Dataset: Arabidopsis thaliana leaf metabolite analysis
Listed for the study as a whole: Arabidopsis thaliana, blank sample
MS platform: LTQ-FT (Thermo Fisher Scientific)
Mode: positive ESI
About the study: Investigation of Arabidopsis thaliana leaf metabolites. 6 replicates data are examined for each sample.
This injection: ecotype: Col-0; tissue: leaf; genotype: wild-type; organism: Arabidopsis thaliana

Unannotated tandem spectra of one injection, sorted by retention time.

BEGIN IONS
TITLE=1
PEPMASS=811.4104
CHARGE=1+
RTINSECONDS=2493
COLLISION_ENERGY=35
308.237 25
421.232 14
456.221 21
539.479 12
555.208 13
626.367 15
666.035 109
666.970 20
670.897 12
671.683 19
679.795 274
680.505 284
681.502 36
682.799 12
722.636 124
723.472 30
727.462 16
728.217 27
736.566 999
737.444 310
738.557 23
780.183 15
788.094 189
788.925 60
793.611 91
794.622 15
801.794 128
802.548 13
END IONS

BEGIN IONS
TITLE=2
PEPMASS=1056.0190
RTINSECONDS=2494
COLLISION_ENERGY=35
533.178 204
543.248 382
599.533 183
609.225 816
761.405 999
762.439 535
821.130 191
829.307 635
829.950 525
831.664 182
839.393 191
874.565 180
891.359 380
892.219 564
893.156 547
894.222 221
907.400 290
939.490 183
982.531 302
983.497 183
1009.464 225
1015.843 190
1017.638 203
1018.806 231
1019.428 204
1022.622 361
1037.668 425
1038.631 215
END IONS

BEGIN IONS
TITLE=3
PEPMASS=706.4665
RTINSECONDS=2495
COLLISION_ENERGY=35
415.258 179
508.351 105
509.384 117
525.201 274
527.445 136
533.217 223
543.328 709
544.362 150
545.159 190
547.985 107
591.213 115
605.185 99
608.831 133
651.387 136
658.190 94
660.000 128
661.174 102
668.698 252
669.587 163
671.172 101
672.404 98
674.263 107
679.737 110
686.578 227
687.342 999
688.421 464
689.359 311
690.551 123
END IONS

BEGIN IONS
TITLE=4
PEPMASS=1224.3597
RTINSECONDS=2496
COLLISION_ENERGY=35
679.835 35
802.011 33
802.758 40
810.608 999
811.518 312
818.322 32
819.258 39
847.180 41
989.985 29
1060.532 30
1081.720 27
1082.593 38
1089.982 34
1125.253 28
1126.234 36
1127.453 65
1158.266 109
1159.342 69
1177.223 27
1186.304 58
1187.571 41
1189.216 43
1191.397 30
1192.365 28
1193.624 27
1202.708 29
1203.845 47
1222.013 39
END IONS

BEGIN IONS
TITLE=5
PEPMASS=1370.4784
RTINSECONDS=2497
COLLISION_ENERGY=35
609.397 999
610.158 161
812.000 153
940.183 154
1008.659 159
1027.323 157
1082.525 183
1085.638 158
1095.504 191
1101.550 165
1114.215 321
1123.804 200
1177.089 147
1223.540 199
1257.301 269
1272.429 150
1276.445 240
1279.478 205
1286.564 198
1304.598 332
1323.455 171
1330.360 284
1331.115 226
1332.858 274
1340.409 184
1342.310 165
1350.216 219
1351.006 253
END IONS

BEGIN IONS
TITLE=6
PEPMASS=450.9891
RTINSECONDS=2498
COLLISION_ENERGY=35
337.315 442
338.335 422
351.158 163
353.150 184
363.763 177
366.987 154
368.176 300
369.313 190
370.317 271
375.411 190
379.269 182
391.229 163
395.280 181
400.034 296
400.970 263
402.048 218
405.251 216
408.167 372
415.109 245
422.217 186
424.167 190
428.966 178
431.024 607
432.113 683
433.177 582
434.263 358
440.406 999
441.369 586
END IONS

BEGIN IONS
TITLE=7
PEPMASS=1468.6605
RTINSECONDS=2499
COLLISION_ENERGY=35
609.221 999
610.345 277
861.326 101
1055.999 182
1123.746 87
1143.199 111
1196.489 111
1202.302 176
1278.815 91
1304.222 146
1318.060 82
1328.856 107
1351.291 104
1373.658 191
1377.265 92
1384.041 97
1393.195 105
1400.366 135
1403.465 192
1409.870 99
1418.192 195
1422.083 129
1427.368 136
1431.623 206
1432.696 115
1434.505 231
1437.738 154
1441.183 159
END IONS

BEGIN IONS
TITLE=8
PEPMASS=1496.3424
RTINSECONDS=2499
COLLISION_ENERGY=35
609.222 971
610.514 314
758.854 197
1024.782 432
1040.113 296
1081.340 614
1082.413 370
1127.701 208
1156.969 195
1177.545 193
1185.811 920
1324.950 260
1331.469 314
1348.313 190
1373.883 470
1387.478 254
1414.568 227
1428.971 339
1448.245 206
1449.733 348
1451.820 242
1457.683 999
1462.577 223
1467.213 256
1472.239 189
1475.923 329
1477.568 240
1478.470 445
END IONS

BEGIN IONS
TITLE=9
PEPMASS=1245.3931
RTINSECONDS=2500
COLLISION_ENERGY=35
810.594 242
811.393 51
821.710 24
875.601 31
935.355 478
936.379 203
937.314 95
953.411 49
1007.478 36
1047.480 32
1064.543 60
1065.443 24
1082.319 999
1083.319 438
1084.432 206
1097.494 84
1098.296 28
1115.551 25
1140.525 23
1175.637 22
1184.360 23
1188.042 30
1197.345 52
1198.521 58
1201.824 22
1207.547 74
1224.621 26
1225.727 99
END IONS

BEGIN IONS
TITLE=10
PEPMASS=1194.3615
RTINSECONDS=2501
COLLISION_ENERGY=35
810.546 977
811.469 306
812.276 274
1028.491 288
1029.372 573
1030.559 500
1031.543 281
1032.369 131
1096.575 598
1097.477 999
1098.489 738
1099.432 236
1100.704 157
1103.439 185
1113.624 226
1124.774 292
1125.627 246
1145.490 154
1146.493 204
1147.438 175
1155.116 361
1156.162 295
1157.359 337
1160.317 377
1162.000 146
1163.885 182
1173.927 227
1176.575 139
END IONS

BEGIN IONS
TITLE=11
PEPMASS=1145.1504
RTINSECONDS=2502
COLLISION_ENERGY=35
810.425 179
821.863 67
905.849 27
916.476 27
980.254 59
981.291 44
982.225 27
983.348 47
1030.001 26
1078.873 26
1082.585 37
1083.609 134
1084.595 999
1085.566 277
1086.750 81
1087.519 71
1096.865 31
1107.473 57
1108.493 45
1110.403 31
1111.266 41
1112.257 463
1113.340 262
1114.633 34
1119.531 26
1124.740 417
1125.888 132
1127.792 36
END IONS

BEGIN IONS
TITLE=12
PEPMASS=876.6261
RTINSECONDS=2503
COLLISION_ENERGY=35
533.253 268
551.393 154
567.354 244
585.224 136
627.269 152
647.502 154
659.388 176
661.127 245
677.168 315
678.087 150
679.075 134
744.194 265
786.366 158
791.419 152
800.379 345
801.184 516
802.118 154
804.434 136
821.322 174
829.450 222
838.463 212
839.436 207
840.353 275
856.330 436
857.312 407
858.413 999
859.454 267
865.841 335
END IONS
